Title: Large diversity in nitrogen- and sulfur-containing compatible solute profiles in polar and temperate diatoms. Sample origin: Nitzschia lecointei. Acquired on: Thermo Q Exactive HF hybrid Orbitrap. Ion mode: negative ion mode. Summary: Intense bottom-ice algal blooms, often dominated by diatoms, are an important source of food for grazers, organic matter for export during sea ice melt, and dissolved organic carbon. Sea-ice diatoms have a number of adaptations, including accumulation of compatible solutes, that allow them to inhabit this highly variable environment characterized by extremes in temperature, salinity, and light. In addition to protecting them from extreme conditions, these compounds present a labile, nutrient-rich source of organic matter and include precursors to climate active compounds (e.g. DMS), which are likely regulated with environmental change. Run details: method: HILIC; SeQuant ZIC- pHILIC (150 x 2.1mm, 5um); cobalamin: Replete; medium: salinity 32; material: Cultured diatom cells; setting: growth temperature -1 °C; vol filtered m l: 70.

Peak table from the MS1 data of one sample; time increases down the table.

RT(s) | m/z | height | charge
517 | 60.947 | 1.7e5 | -
517 | 155.910 | 9.3e4 | -
517 | 311.169 | 7.2e4 | -
519 | 105.045 | 2.8e5 | -
519 | 150.067 | 1.5e5 | -
519 | 90.009 | 1.5e5 | -
519 | 144.056 | 1.4e5 | -
520 | 256.236 | 9.5e4 | -
520 | 155.102 | 9.2e4 | -
520 | 154.899 | 8.6e4 | -
521 | 65.013 | 5.2e5 | -
521 | 92.024 | 4.9e5 | -
521 | 122.035 | 2.2e5 | -
521 | 93.008 | 1.9e5 | -
521 | 108.019 | 1.3e5 | -
521 | 138.066 | 1.1e5 | -
521 | 99.019 | 1.1e5 | -
521 | 177.078 | 9.7e4 | -
521 | 172.062 | 9.2e4 | -
522 | 90.970 | 7.4e4 | -
523 | 96.008 | 9.6e4 | -
523 | 257.939 | 6.3e4 | -
524 | 60.983 | 6.0e5 | -
524 | 94.924 | 5.7e5 | -
527 | 60.869 | 2.8e5 | -
527 | 61.010 | 7.0e4 | -
528 | 61.001 | 5.2e5 | -
528 | 210.059 | 9.6e4 | -
528 | 95.983 | 7.5e4 | -
528 | 102.055 | 6.9e4 | -
528 | 89.023 | 6.5e4 | -
529 | 152.986 | 1.9e5 | -
529 | 191.019 | 6.1e4 | -
530 | 60.869 | 3.1e5 | -
530 | 155.499 | 2.1e5 | -
530 | 154.505 | 2.1e5 | -
530 | 61.027 | 1.3e5 | -
530 | 128.900 | 8.1e4 | -
530 | 96.984 | 6.2e4 | -
531 | 196.064 | 1.3e5 | -
531 | 149.046 | 1.3e5 | -
531 | 111.019 | 1.2e5 | -
531 | 172.027 | 9.3e4 | -
531 | 99.019 | 9.2e4 | -
531 | 96.056 | 8.2e4 | -
531 | 173.046 | 7.5e4 | -
532 | 60.983 | 4.6e5 | -
532 | 154.965 | 2.2e5 | -
533 | 185.022 | 6.6e5 | -
533 | 121.051 | 3.5e5 | -
533 | 157.051 | 2.5e5 | -
533 | 107.024 | 1.7e5 | -
533 | 144.056 | 1.3e5 | -
533 | 92.959 | 1.0e5 | -
533 | 119.024 | 8.4e4 | -
533 | 177.078 | 8.0e4 | -
534 | 175.062 | 1.7e5 | -
534 | 227.498 | 1.0e5 | -
534 | 121.040 | 8.9e4 | -
535 | 96.975 | 2.8e5 | -
535 | 60.869 | 2.3e5 | -
536 | 439.071 | 1.8e5 | -
536 | 61.005 | 1.5e5 | -
536 | 209.023 | 7.7e4 | -
536 | 60.980 | 7.2e4 | -
537 | 138.986 | 9.0e4 | -
537 | 143.107 | 6.4e4 | -
539 | 60.979 | 1.0e5 | -
539 | 216.942 | 8.6e4 | -
540 | 81.952 | 1.3e5 | -
540 | 87.044 | 6.9e4 | -
541 | 130.040 | 3.9e5 | -
541 | 134.035 | 2.9e5 | -
542 | 159.001 | 1.2e5 | -
542 | 256.094 | 1.1e5 | -
543 | 94.924 | 6.3e5 | -
543 | 250.922 | 2.4e5 | -
543 | 92.049 | 7.3e4 | -
543 | 129.091 | 5.2e4 | -
543 | 143.107 | 6.0e4 | -
544 | 116.071 | 1.1e5 | -
544 | 183.102 | 9.8e4 | -
544 | 264.903 | 7.7e4 | -
545 | 152.995 | 4.9e5 | -
545 | 169.098 | 7.4e4 | -
546 | 131.035 | 3.1e5 | -
546 | 248.925 | 3.0e5 | -
546 | 137.891 | 6.6e4 | -
546 | 114.901 | 4.7e4 | -
547 | 60.967 | 3.0e5 | -
547 | 61.017 | 2.5e5 | -
547 | 60.869 | 2.2e5 | -
547 | 155.102 | 1.0e5 | -
547 | 252.919 | 8.2e4 | -
547 | 96.008 | 6.1e4 | -
548 | 173.046 | 6.3e4 | -
548 | 564.275 | 6.0e4 | -
548 | 73.028 | 5.9e4 | -
548 | 227.093 | 5.5e4 | -
549 | 101.060 | 6.4e4 | -
549 | 61.005 | 5.6e4 | -
550 | 248.054 | 1.4e5 | -
551 | 60.983 | 4.0e5 | -
551 | 97.972 | 7.2e4 | -
552 | 182.093 | 7.5e4 | -
552 | 124.121 | 5.8e4 | -
552 | 114.919 | 5.4e4 | -
552 | 94.956 | 4.0e4 | -
553 | 130.040 | 4.0e5 | -
553 | 187.062 | 1.1e5 | -
553 | 127.076 | 5.9e4 | -
554 | 60.869 | 2.3e5 | -
554 | 96.921 | 1.5e5 | -
555 | 165.077 | 6.1e4 | -
555 | 137.940 | 5.9e4 | -
555 | 152.046 | 4.5e4 | -
555 | 237.089 | 3.9e4 | -
555 | 134.071 | 3.9e4 | -
555 | 172.028 | 5.5e4 | -
555 | 69.008 | 5.3e4 | -
555 | 61.010 | 5.1e4 | -
555 | 159.905 | 4.7e4 | -
556 | 346.872 | 4.6e4 | -
557 | 146.866 | 3.5e5 | -
557 | 144.869 | 3.4e5 | -
557 | 246.057 | 3.0e5 | -
557 | 213.074 | 4.6e4 | -
557 | 330.920 | 3.7e4 | -
557 | 108.039 | 3.2e4 | -
558 | 157.907 | 1.6e5 | -
558 | 148.863 | 1.3e5 | -
558 | 182.012 | 1.1e5 | -
558 | 233.155 | 5.8e4 | -
558 | 98.973 | 4.8e4 | -
558 | 99.969 | 4.0e4 | -
559 | 155.910 | 1.8e5 | -
559 | 61.115 | 1.7e5 | -
559 | 60.957 | 8.4e4 | -
559 | 239.106 | 4.0e4 | -
559 | 142.040 | 2.3e4 | -
560 | 140.975 | 1.5e5 | -
560 | 96.976 | 7.3e4 | -
561 | 137.035 | 8.2e4 | -
561 | 144.969 | 7.0e4 | -
561 | 174.078 | 6.2e4 | -
561 | 130.956 | 5.3e4 | -
561 | 183.067 | 4.9e4 | -
561 | 108.919 | 4.2e4 | -
563 | 105.018 | 2.6e5 | -
563 | 96.921 | 1.5e5 | -
563 | 113.923 | 4.5e4 | -
563 | 177.859 | 4.3e4 | -
563 | 99.925 | 3.5e4 | -
564 | 134.883 | 2.9e5 | -
564 | 74.939 | 2.2e5 | -
564 | 142.972 | 1.8e5 | -
564 | 87.971 | 1.8e5 | -
564 | 89.969 | 1.2e5 | -
564 | 232.925 | 1.1e5 | -
564 | 123.948 | 5.8e4 | -
565 | 187.097 | 3.5e5 | -
565 | 112.922 | 2.4e5 | -
565 | 126.903 | 1.3e5 | -
565 | 125.945 | 5.7e4 | -
565 | 114.901 | 5.4e4 | -
565 | 258.921 | 3.5e4 | -
565 | 197.973 | 8.0e4 | -
565 | 108.901 | 7.5e4 | -
565 | 164.035 | 3.6e4 | -
566 | 155.016 | 5.5e5 | -
566 | 110.925 | 3.1e5 | -
566 | 195.976 | 1.6e5 | -
566 | 193.979 | 1.1e5 | -
567 | 133.886 | 1.5e5 | -
567 | 325.185 | 5.0e4 | -
568 | 189.994 | 1.1e5 | -
569 | 112.998 | 1.6e5 | -
570 | 65.013 | 6.0e5 | -
570 | 92.024 | 5.7e5 | -
570 | 163.062 | 4.6e5 | -
570 | 136.051 | 4.2e5 | -
570 | 131.035 | 4.1e5 | -
570 | 110.035 | 3.3e5 | -
570 | 149.045 | 2.3e5 | -
570 | 249.938 | 1.7e5 | -
570 | 81.045 | 1.4e5 | -
570 | 125.035 | 1.3e5 | -
570 | 172.062 | 1.3e5 | -
570 | 164.839 | 1.2e5 | -
570 | 170.012 | 9.1e4 | -
570 | 61.027 | 8.5e4 | -
570 | 81.952 | 6.2e4 | -
570 | 226.969 | 4.8e4 | -
571 | 60.983 | 5.5e5 | -
571 | 209.976 | 4.4e5 | -
571 | 184.007 | 3.6e5 | -
571 | 60.869 | 2.3e5 | -
571 | 112.984 | 1.5e5 | -
571 | 153.526 | 1.4e5 | -
571 | 154.511 | 1.4e5 | -
571 | 198.954 | 1.1e5 | -
571 | 213.961 | 9.9e4 | -
571 | 138.019 | 7.0e4 | -
571 | 226.956 | 7.0e4 | -
572 | 207.979 | 5.2e5 | -
572 | 211.964 | 2.3e5 | -
572 | 179.034 | 2.1e5 | -
572 | 155.014 | 2.0e5 | -
572 | 168.009 | 1.8e5 | -
572 | 136.990 | 1.5e5 | -
572 | 443.823 | 1.3e5 | -
572 | 162.842 | 1.2e5 | -
572 | 102.055 | 8.9e4 | -
573 | 211.977 | 3.8e5 | -
573 | 210.931 | 3.7e5 | -
573 | 247.941 | 2.7e5 | -
573 | 168.012 | 2.4e5 | -
573 | 335.034 | 2.4e5 | -
573 | 344.021 | 2.4e5 | -
573 | 224.959 | 1.9e5 | -
573 | 211.001 | 1.7e5 | -
573 | 286.913 | 1.6e5 | -
573 | 188.093 | 1.6e5 | -
573 | 67.018 | 1.5e5 | -
573 | 195.008 | 1.4e5 | -
573 | 224.972 | 1.3e5 | -
573 | 213.973 | 1.3e5 | -
573 | 209.934 | 1.1e5 | -
573 | 381.141 | 1.1e5 | -
573 | 262.934 | 1.1e5 | -
573 | 137.891 | 9.6e4 | -
573 | 180.859 | 9.0e4 | -
573 | 88.039 | 7.5e4 | -
574 | 237.125 | 3.1e5 | -
574 | 157.036 | 2.2e5 | -
574 | 632.091 | 1.5e5 | -
574 | 288.909 | 1.3e5 | -
574 | 180.066 | 1.2e5 | -
574 | 135.044 | 1.0e5 | -
574 | 260.936 | 9.9e4 | -
574 | 172.957 | 9.3e4 | -
574 | 164.034 | 8.4e4 | -
574 | 99.008 | 2.2e5 | -
574 | 144.029 | 1.2e5 | -
574 | 386.103 | 1.1e5 | -
574 | 72.992 | 9.2e4 | -
574 | 152.871 | 8.3e4 | -
574 | 108.936 | 7.0e4 | -
575 | 103.003 | 4.5e5 | -
575 | 477.065 | 1.2e5 | -
575 | 443.806 | 9.8e4 | -
575 | 171.040 | 9.3e4 | -
575 | 100.003 | 7.2e4 | -
576 | 134.864 | 4.6e5 | -
576 | 136.862 | 2.6e5 | -
576 | 147.029 | 2.0e5 | -
576 | 115.039 | 1.6e5 | -
576 | 242.104 | 1.1e5 | -
576 | 215.093 | 6.4e4 | -
577 | 170.833 | 3.3e5 | -
577 | 92.959 | 1.2e5 | -
577 | 132.899 | 1.1e5 | -
577 | 215.033 | 1.0e5 | -
577 | 227.942 | 5.7e4 | -
578 | 75.008 | 6.1e5 | -
578 | 331.026 | 2.9e5 | -
578 | 87.008 | 2.4e5 | -
578 | 193.998 | 1.1e5 | -
579 | 130.040 | 7.0e5 | -
579 | 157.051 | 6.9e5 | -
579 | 171.067 | 6.9e5 | -
579 | 120.056 | 6.8e5 | -
579 | 133.051 | 6.4e5 | -
579 | 118.040 | 6.3e5 | -
579 | 148.051 | 6.1e5 | -
579 | 122.035 | 5.9e5 | -
579 | 134.035 | 5.4e5 | -
579 | 90.009 | 5.4e5 | -
579 | 159.067 | 5.1e5 | -
579 | 169.833 | 4.3e5 | -
579 | 147.067 | 4.2e5 | -
579 | 175.062 | 4.1e5 | -
579 | 110.035 | 3.6e5 | -
579 | 124.051 | 3.3e5 | -
579 | 65.997 | 3.3e5 | -
579 | 108.019 | 3.3e5 | -
579 | 177.078 | 3.2e5 | -
579 | 167.836 | 3.2e5 | -
579 | 144.056 | 2.6e5 | -
579 | 189.078 | 2.6e5 | -
579 | 146.072 | 2.6e5 | -
579 | 187.062 | 2.6e5 | -
579 | 198.078 | 2.4e5 | -
579 | 171.831 | 2.3e5 | -
579 | 168.836 | 2.2e5 | -
579 | 121.040 | 2.1e5 | -
579 | 225.089 | 2.0e5 | -
579 | 161.045 | 2.0e5 | -
579 | 133.040 | 1.9e5 | -
579 | 202.073 | 1.9e5 | -
579 | 185.082 | 1.8e5 | -
579 | 346.045 | 1.8e5 | -
579 | 191.056 | 1.7e5 | -
579 | 96.056 | 1.6e5 | -
579 | 201.077 | 1.6e5 | -
579 | 213.088 | 1.4e5 | -
579 | 203.093 | 1.2e5 | -
579 | 134.071 | 1.2e5 | -
580 | 61.017 | 5.7e5 | -
580 | 172.830 | 1.9e5 | -
580 | 117.018 | 1.5e5 | -
580 | 88.003 | 1.4e5 | -
581 | 115.075 | 1.6e5 | -
581 | 284.268 | 6.8e4 | -
582 | 61.036 | 2.4e5 | -
582 | 61.027 | 2.1e5 | -
582 | 283.637 | 7.3e4 | -
583 | 60.979 | 2.6e5 | -
583 | 95.979 | 2.6e5 | -
583 | 60.947 | 2.5e5 | -
583 | 143.107 | 1.6e5 | -
584 | 60.869 | 5.6e5 | -
584 | 86.024 | 2.8e5 | -
584 | 357.016 | 2.1e5 | -
584 | 225.017 | 1.6e5 | -
584 | 157.012 | 1.3e5 | -
585 | 61.027 | 2.9e5 | -
585 | 227.501 | 1.7e5 | -
586 | 166.054 | 6.7e5 | -
586 | 188.995 | 3.5e5 | -
586 | 206.993 | 3.1e5 | -
586 | 325.033 | 1.8e5 | -
586 | 222.970 | 1.3e5 | -
586 | 146.024 | 1.3e5 | -
587 | 255.233 | 3.8e5 | -
587 | 214.080 | 2.1e5 | -
587 | 175.009 | 1.6e5 | -
587 | 251.991 | 7.4e4 | -
588 | 61.115 | 7.2e5 | -
588 | 60.869 | 6.9e5 | -
588 | 87.044 | 1.5e5 | -
590 | 141.001 | 1.4e5 | -
590 | 96.008 | 1.1e5 | -
591 | 82.040 | 6.5e5 | -
591 | 68.013 | 6.3e5 | -
591 | 131.035 | 6.0e5 | -
591 | 148.051 | 4.8e5 | -
591 | 82.029 | 4.7e5 | -
591 | 163.062 | 4.5e5 | -
591 | 122.035 | 4.5e5 | -
591 | 81.045 | 4.4e5 | -
591 | 134.035 | 4.1e5 | -
591 | 171.067 | 3.7e5 | -
591 | 111.055 | 3.2e5 | -
591 | 124.051 | 2.7e5 | -
591 | 90.009 | 2.7e5 | -
591 | 121.040 | 2.4e5 | -
591 | 144.056 | 1.9e5 | -
591 | 125.035 | 1.7e5 | -
591 | 206.163 | 1.1e5 | -
592 | 73.028 | 1.2e5 | -
592 | 220.007 | 1.1e5 | -
593 | 95.975 | 5.8e5 | -
593 | 283.265 | 4.0e5 | -
593 | 78.918 | 1.2e5 | -
593 | 228.987 | 9.1e4 | -
595 | 167.057 | 1.5e5 | -
596 | 136.051 | 4.1e5 | -
596 | 61.027 | 2.6e5 | -
596 | 194.905 | 2.4e5 | -
596 | 132.983 | 1.9e5 | -
596 | 202.073 | 1.3e5 | -
596 | 148.961 | 1.2e5 | -
597 | 116.927 | 5.7e5 | -
597 | 60.978 | 2.0e5 | -
597 | 76.990 | 1.5e5 | -
597 | 154.947 | 1.3e5 | -
597 | 61.007 | 1.3e5 | -
598 | 140.965 | 1.6e5 | -
598 | 190.073 | 1.3e5 | -
599 | 172.957 | 3.4e5 | -
599 | 157.123 | 2.2e5 | -
599 | 156.943 | 9.0e4 | -
599 | 61.115 | 6.8e5 | -
599 | 227.500 | 1.9e5 | -
600 | 214.079 | 1.6e5 | -
600 | 116.933 | 1.3e5 | -
600 | 282.990 | 1.3e5 | -
603 | 60.967 | 6.9e5 | -
603 | 267.025 | 4.8e5 | -
603 | 267.013 | 2.9e5 | -
603 | 173.082 | 2.6e5 | -
603 | 114.935 | 2.5e5 | -
603 | 96.056 | 1.8e5 | -
603 | 177.078 | 1.4e5 | -
603 | 91.021 | 1.4e5 | -
603 | 108.056 | 1.0e5 | -
604 | 491.094 | 6.9e5 | -
604 | 60.957 | 3.0e5 | -
604 | 60.973 | 1.7e5 | -
